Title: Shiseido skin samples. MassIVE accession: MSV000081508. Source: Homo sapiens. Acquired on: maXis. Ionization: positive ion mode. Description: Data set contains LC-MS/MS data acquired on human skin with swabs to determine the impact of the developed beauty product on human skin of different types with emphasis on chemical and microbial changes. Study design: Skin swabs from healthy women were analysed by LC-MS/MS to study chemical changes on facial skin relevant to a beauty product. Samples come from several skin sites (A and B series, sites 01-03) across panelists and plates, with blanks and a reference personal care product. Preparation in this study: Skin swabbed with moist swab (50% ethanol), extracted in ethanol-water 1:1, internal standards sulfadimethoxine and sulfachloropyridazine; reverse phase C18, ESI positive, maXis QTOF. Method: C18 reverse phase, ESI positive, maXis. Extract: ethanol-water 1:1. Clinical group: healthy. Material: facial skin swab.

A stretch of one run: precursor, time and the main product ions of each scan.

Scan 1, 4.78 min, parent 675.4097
strong (>30%): 87.0410 89.0569 103.0761 113.0747 118.0946 133.0856 159.1219 171.1016 202.1666 206.1307 221.1349 239.1348 249.1674 277.1064 282.1629 365.0128 398.2426 401.2503 450.7851 463.9073 469.2175 471.0192 525.2775 534.1354 545.3595 545.9781 546.3206 580.3384 610.8284 634.9828 643.0408 653.4329 672.9117 673.3679 673.4004 673.8921

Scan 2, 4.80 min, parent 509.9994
strong (>30%): 103.0769 133.0835 219.1007 498.4916 507.4987
medium (5-30%): 85.0666 89.0573 109.0274 125.1002 129.0899 161.0535 161.1152 176.0997 179.1325 189.1264 211.0604 232.9991 247.0889 248.9949 260.1586 271.1777 316.3130 322.9040 323.2089 336.1663 350.9702 351.8575 379.8910 432.2465 433.9399 444.4507 463.0264 498.9822 499.1484 507.2783 508.2746

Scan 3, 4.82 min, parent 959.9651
strong (>30%): 959.9700
medium (5-30%): 157.1115 335.3267 417.1496 426.2746 447.2777 450.8380 507.4966 507.9958 529.6418 533.0927 590.0297 598.9182 622.8873 653.2145 653.3924 663.4903 667.4276 668.7985 677.9956 709.2268 718.0889 740.6320 829.1456 839.5914 840.2648 860.6945 872.7988 896.0674 906.6216 906.7726 937.4906 941.3381 947.7148 957.5506 958.0003

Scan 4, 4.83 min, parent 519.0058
strong (>30%): 133.0868 147.1035 498.4875 507.5016
medium (5-30%): 89.0619 103.0763 117.0895 177.1102 191.1301 209.0736 233.1676 253.9204 295.2242 334.1877 342.9872 349.8514 391.2363 406.1804 410.1194 427.2240 432.2658 449.2758 451.4864 451.9922 480.4715 499.6039 508.0005 510.0109 515.8739 516.2980 516.5083

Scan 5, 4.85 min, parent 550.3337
strong (>30%): 550.3329
medium (5-30%): 103.0760 117.0908 133.0857 147.0995 161.1178 547.3329 547.8483 548.3475
weak (<5%): 89.0589 101.0636 103.1085 131.0694 180.1041 187.1139 191.1243 203.0939 205.1418 209.1280 221.1407 359.1989 373.2125 421.2333 465.2607 491.2887 526.9905 535.3276 547.5343

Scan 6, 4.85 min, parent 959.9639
strong (>30%): 957.9891 959.9609
medium (5-30%): 179.0663 191.0715 218.0816 226.0795 250.9136 259.0551 377.1509 403.1801 404.4878 422.9805 449.3838 502.2509 503.1515 521.3554 539.1531 577.0637 635.8538 645.4488 658.2078 677.5246 680.7699 687.2870 728.3371 744.0211 749.7792 792.9686 796.8073 805.1835 836.4717 902.4755 923.1995 952.3998
weak (<5%): 904.2574 941.5763

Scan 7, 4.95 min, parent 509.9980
strong (>30%): 89.0598 103.0723 117.0926 133.0852 147.0984 161.1199 177.1114 230.2455 498.4849 499.0022 506.8251 507.3106 507.4992 508.0045
medium (5-30%): 173.1161 175.1228 176.1314 178.1194 191.1373 195.1274 217.1044 222.0631 229.9178 247.9284 265.1678 266.1623 297.1917 319.9345 330.2147 413.1931 433.2453 454.3689 485.4618 495.7926 507.5915 507.9601

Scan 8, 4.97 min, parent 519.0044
strong (>30%): 103.0769 147.1044 498.4909 498.9948 506.2925 507.4997
medium (5-30%): 121.0647 133.0915 171.0195 177.1098 179.1317 196.0872 206.9963 209.1315 242.1564 258.9105 268.1624 271.1916 319.0512 370.2094 380.9354 403.2359 424.4359 448.9861 449.3295 461.7733 498.9334 503.9217 505.9457 507.2823 515.7840 517.4383

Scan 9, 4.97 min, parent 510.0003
strong (>30%): 507.4933 508.0095
medium (5-30%): 89.0589 133.0871 135.1029 160.0758 175.1001 191.1327 230.2531 241.9059 274.3448 279.1755 321.9331 333.1858 334.8238 341.2111 358.8764 365.8181 375.8158 386.9703 396.1252 402.2346 453.9515 462.8248 465.2677 480.2586 480.4768 480.5818 489.3109 498.4933 498.6510 499.0043 499.1513 504.2235 508.4730 509.9971

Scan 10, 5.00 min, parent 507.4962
strong (>30%): 133.0905 223.1587 291.9224 307.1460 308.8472 349.9061 377.2023 498.4960 501.9466 505.3668
medium (5-30%): 118.0588 169.0247 186.9950 199.1226 209.0248 214.9587 219.0600 222.1891 247.9274 249.1205 275.0942 316.8488 317.8533 323.8465 330.8768 331.9017 334.8640 390.9871 406.7964 433.9782 446.8639 451.4865 488.9603 498.2150 498.9980 504.2899

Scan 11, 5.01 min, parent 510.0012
strong (>30%): 89.0603 103.0754 103.0888 104.0771 133.0846 175.1006 395.4873 498.4980 507.5116 508.0063 509.9953
medium (5-30%): 133.1058 161.1095 173.1242 177.1128 187.1148 191.1286 287.8925 297.3303 329.1901 340.8694 341.1978 342.1770 377.4661 401.0353 409.7227 431.9432 472.4133 477.1327 484.8036 498.9977 499.3255 500.0545 504.7999 507.2769 507.6532

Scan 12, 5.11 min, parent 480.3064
strong (>30%): 89.0599 103.0760 117.0920 133.0870 147.1019 191.1274
medium (5-30%): 131.1079 145.0766 158.0948 161.1187 165.0972 175.0999 179.1323 184.1380 187.1124 189.0499 199.0952 203.7832 204.1109 213.1052 218.1031 219.1568 230.9273 232.1335 235.1589 249.1704 253.1576 259.1197 271.1452 413.2718 420.2531 428.8508 435.2378 476.5609 478.2603

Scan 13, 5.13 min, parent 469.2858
strong (>30%): 117.0915 469.2872
medium (5-30%): 90.0637 103.0757 107.1000 131.1072 133.0870 147.1006 175.0974 177.1178 179.0619 187.1114 208.1272 221.1367 223.1394 227.1232 237.1704 238.1483 246.1596 247.0847 283.1406 289.6797 340.7243 343.1980 373.2146 387.2231 427.8365 440.7359 466.7905 467.0945 467.2688

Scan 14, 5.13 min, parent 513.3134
strong (>30%): 513.3149
medium (5-30%): 103.0778 133.0860 177.1130 510.8177 511.3170
weak (<5%): 87.0791 117.1024 129.0911 147.1002 179.1190 187.1076 199.0934 223.1485 267.1826 275.1562 277.1999 282.1735 341.3811 378.9187 395.2315 432.2607 436.2729 494.3062 509.2920 510.3081 510.5000

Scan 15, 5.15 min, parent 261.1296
strong (>30%): 261.1324
medium (5-30%): 165.0750 172.0099
weak (<5%): 251.9426

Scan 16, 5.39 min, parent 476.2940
strong (>30%): 103.0754 117.0931 147.1025 476.2971
medium (5-30%): 89.0613 117.1107 129.0921 133.0872 164.1236 175.1294 205.1502 206.1312 219.0993 221.1450 223.1454 225.1314 247.0844 265.0971 319.1783 333.1897 385.9211 397.4682 417.2515 419.2570 425.2187 473.2838 473.7907 474.2852

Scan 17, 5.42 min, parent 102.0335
strong (>30%): 84.9593 97.0285 99.5321
medium (5-30%): 79.0195 79.1941 99.5910

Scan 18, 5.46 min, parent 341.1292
strong (>30%): 341.1311
medium (5-30%): 136.9269 137.1318 154.9326 172.9426 190.9513 192.9469 208.9577 246.9044 262.8843 265.2133 281.1514 304.1816 305.1119 312.8685 323.1290 323.2198 325.1438 339.3001
weak (<5%): 209.7722 301.0982 321.1379 324.8578

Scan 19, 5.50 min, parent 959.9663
strong (>30%): 959.9575
medium (5-30%): 181.1297 199.1196 247.0827 291.0686 349.9217 361.1392 416.1670 447.8219 483.8987 507.2833 543.3947 554.6666 584.7928 656.7072 663.0630 677.3132 683.7254 693.2881 694.2762 767.7072 800.2879 813.4888 819.6897 823.4819 823.6548 872.1800 872.4523 888.5582 908.4855 911.5938 943.2915 943.4197 951.4673 957.6097 957.9946

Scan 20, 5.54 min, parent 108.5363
strong (>30%): 79.0185 100.0290 101.0664

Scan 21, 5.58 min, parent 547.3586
strong (>30%): 89.0603 103.0763 117.0916 131.1074 133.0863 147.1005 161.1154 175.1349 177.1167 191.1291 221.1358 543.9670 547.3605
medium (5-30%): 115.0757 184.0716 199.0940 231.1279 233.1411 234.0717 237.1107 279.1790 283.1790 311.2018 324.1915 392.8223 433.3290 433.9389 475.2796 505.3052 521.3110 545.6511

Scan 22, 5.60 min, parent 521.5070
strong (>30%): 89.0590 103.0764 117.0906 133.0857 147.1046 177.1112 184.0767 507.4991
medium (5-30%): 85.0683 90.0617 104.0789 129.0925 160.1051 165.1034 175.1310 191.1268 218.0910 218.1155 235.1628 243.8041 247.1533 263.1790 279.1802 303.1697 307.9695 329.1902 338.2315 363.0135 433.9449 453.9576 457.3075 489.2868 489.5022 498.4800 498.9874 512.0060

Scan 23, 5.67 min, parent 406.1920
strong (>30%): 406.1956
medium (5-30%): 110.0717 122.0705 133.0863 236.1142 270.0054 295.8470 305.1256 317.2360 325.2148 333.0455 342.9695 344.8295 363.2094 367.1785 371.1886 372.8835 384.8725 385.1968 387.8554 388.1819 389.1846 390.1961 390.9030 391.1487 404.2396
weak (<5%): 252.0974 294.2174 321.2308 330.9270 360.2248 384.0830 388.4165 389.1384 390.7218 391.2188

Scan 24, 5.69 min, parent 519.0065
strong (>30%): 103.0763 147.1001 175.0899 177.1205 184.0716 248.9992 252.1450 320.9047 355.2033 395.4776 438.9384 475.3068 498.4986 501.8806 507.4966 507.9995 516.5127 517.4032
medium (5-30%): 169.1853 225.0478 246.9593 319.9339 370.8020 372.3179 380.2831 385.8819 453.9526 459.0055 460.4976 464.8095 480.4693 498.9983 499.0234 499.5028 507.4386 516.7815

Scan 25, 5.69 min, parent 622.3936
strong (>30%): 622.3892
medium (5-30%): 103.0768 117.0923 133.0872 147.1022 161.1192 205.1437 219.1575 619.8986 620.4069
weak (<5%): 101.0585 131.1071 132.1090 165.1020 172.1062 175.1330 177.1016 187.1154 196.1184 209.1323 210.1342 235.1521 245.9379 252.2798 312.1830 317.2047 368.7482 451.3349 540.2092 557.3102 609.3942 617.2793

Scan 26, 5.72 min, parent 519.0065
strong (>30%): 507.5019 516.4985
medium (5-30%): 89.0779 103.0758 117.0871 133.0842 134.0857 147.1003 166.0647 177.1107 184.0722 191.1224 194.0315 211.1447 258.1742 292.0857 303.2083 323.2158 335.9868 337.9478 359.9805 366.1348 377.8789 380.7869 409.1531 433.9557 442.4830 459.3301 490.7144 498.4956 498.5363 499.0165 508.0024 510.0333 516.8147 517.0667

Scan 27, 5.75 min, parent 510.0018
strong (>30%): 89.0583 117.0904 147.1004 498.4832 498.9867 507.4922 507.9901
medium (5-30%): 87.0790 90.0645 101.0955 103.0741 116.0862 125.0985 129.0951 133.0833 159.1035 162.1290 173.1170 177.1107 180.1402 191.1339 216.9592 240.1275 253.1772 302.9643 341.2143 373.2239 375.1966 443.0634 451.5001 487.5889 488.8377 492.5495 498.5162

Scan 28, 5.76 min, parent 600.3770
strong (>30%): 600.3741
medium (5-30%): 89.0604 117.0904 161.1145 240.1407 597.8829 598.4040
weak (<5%): 101.0973 103.0746 131.0872 133.0855 137.1050 150.0967 172.1094 175.1344 178.1765 206.1422 243.1251 309.2763 330.8468 345.2157 349.8667 354.2416 393.2184 436.2534 447.2366 487.1129 488.7480 500.9708 516.7792 520.5564 564.2961

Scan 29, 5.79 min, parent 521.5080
strong (>30%): 103.0768 117.0893 498.4885 507.4991
medium (5-30%): 85.0649 87.0776 118.0947 161.1153 175.1762 194.9418 196.0880 203.0598 213.1875 223.1514 232.9218 250.9198 280.1817 285.1612 363.2047 379.8820 388.8605 433.9672 449.2756 461.2882 464.9628 485.9073 489.4791 498.5737 498.9870 507.2140 507.9952 508.4934 510.0060 516.5076 518.3074 518.6210

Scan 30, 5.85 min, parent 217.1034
strong (>30%): 217.1039
medium (5-30%): 111.1172 157.0828
weak (<5%): 172.0533

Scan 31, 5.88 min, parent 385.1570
strong (>30%): 367.1499 385.1546
medium (5-30%): 97.1022 144.1029 223.1347 225.1559 241.1526 243.1590 259.1566 261.1743 267.2582 269.1864 279.1863 287.1852 288.0316 305.1952 348.3177 349.1139 350.1409 362.8281 367.9192 368.1442 368.2016 368.8737 369.1522 383.2568 383.3113
weak (<5%): 211.0650 254.8727 262.1804 279.2465 282.2627 306.2039 316.1452 322.6861 323.2286

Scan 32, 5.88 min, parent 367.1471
strong (>30%): 261.1710 349.1356 367.1440
medium (5-30%): 93.0731 159.1198 175.1291 243.1516 259.1589 262.1222 279.1897 287.1848 299.1974 302.1974 303.0190 305.2055 306.2033 318.1534 319.2126 322.2545 323.2033 349.1818 365.1310 365.1766 365.2310 365.2668
weak (<5%): 348.8736

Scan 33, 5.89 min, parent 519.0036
strong (>30%): 133.0861 247.9305 314.2989 395.4838 481.2626 498.4922 499.4871 507.4996 507.9962 517.3310
medium (5-30%): 85.1018 161.0866 191.1369 210.1263 212.9792 220.0558 227.1933 238.9533 265.0946 279.2317 332.1851 346.3803 417.7458 440.2567 443.0023 452.0266 472.8641 478.0005 489.4871 501.1798 502.3043 509.5030 511.0087 511.6140 517.3797

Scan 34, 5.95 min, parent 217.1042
strong (>30%): 217.1053
medium (5-30%): 123.1197 157.0782

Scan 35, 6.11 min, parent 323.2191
strong (>30%): 323.2172
medium (5-30%): 107.0825 140.0956 248.8867 251.0714 263.1543 265.8842 266.1022 277.1039 280.1897 299.1547 319.2360 321.2385 321.2773
weak (<5%): 289.9966

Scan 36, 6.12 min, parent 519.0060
strong (>30%): 507.5012 516.4069 517.4041
medium (5-30%): 95.0137 117.0563 134.1061 136.0602 137.1279 158.1152 166.0869 177.1095 227.1288 227.2022 228.1323 234.0722 339.9838 347.1317 361.9389 404.4861 407.2207 421.2911 442.4716 450.5076 462.9445 480.5343 481.3802 485.3667 498.4843 503.7208 508.0064 510.0202 515.9817 516.3137 517.3095

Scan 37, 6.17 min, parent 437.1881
strong (>30%): 287.1868 419.1773 420.1796 437.1888
medium (5-30%): 113.9591 133.0856 139.0754 225.1700 237.0431 239.1320 241.1446 243.1610 243.9040 259.1601 261.1670 270.9288 279.1826 301.2054 323.2282 331.2266 337.2768 349.2246 357.2291 365.1440 366.1521 367.1331 375.2336 383.1513 386.8869 396.0326 420.9884 421.0288 421.1654 422.9246 426.8522 434.3206

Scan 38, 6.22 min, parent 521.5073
strong (>30%): 195.1248 454.9407 498.4884 507.4974 519.3295
medium (5-30%): 86.0658 91.0520 95.0099 131.0668 147.0984 187.0000 212.1405 232.1269 239.1571 245.9360 251.1264 253.2140 264.1353 277.0924 294.9117 310.2004 311.2096 321.9767 322.8875 342.8898 350.1656 362.2757 371.2269 442.4856 442.9863 451.4991 455.9366 487.2881 511.5382 513.8171 519.3971

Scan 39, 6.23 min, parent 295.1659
strong (>30%): 295.1653
medium (5-30%): 90.9753 213.9253 235.0954 279.2348

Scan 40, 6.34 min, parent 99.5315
strong (>30%): 79.0168 80.9951 97.0102 97.0295
medium (5-30%): 91.0283
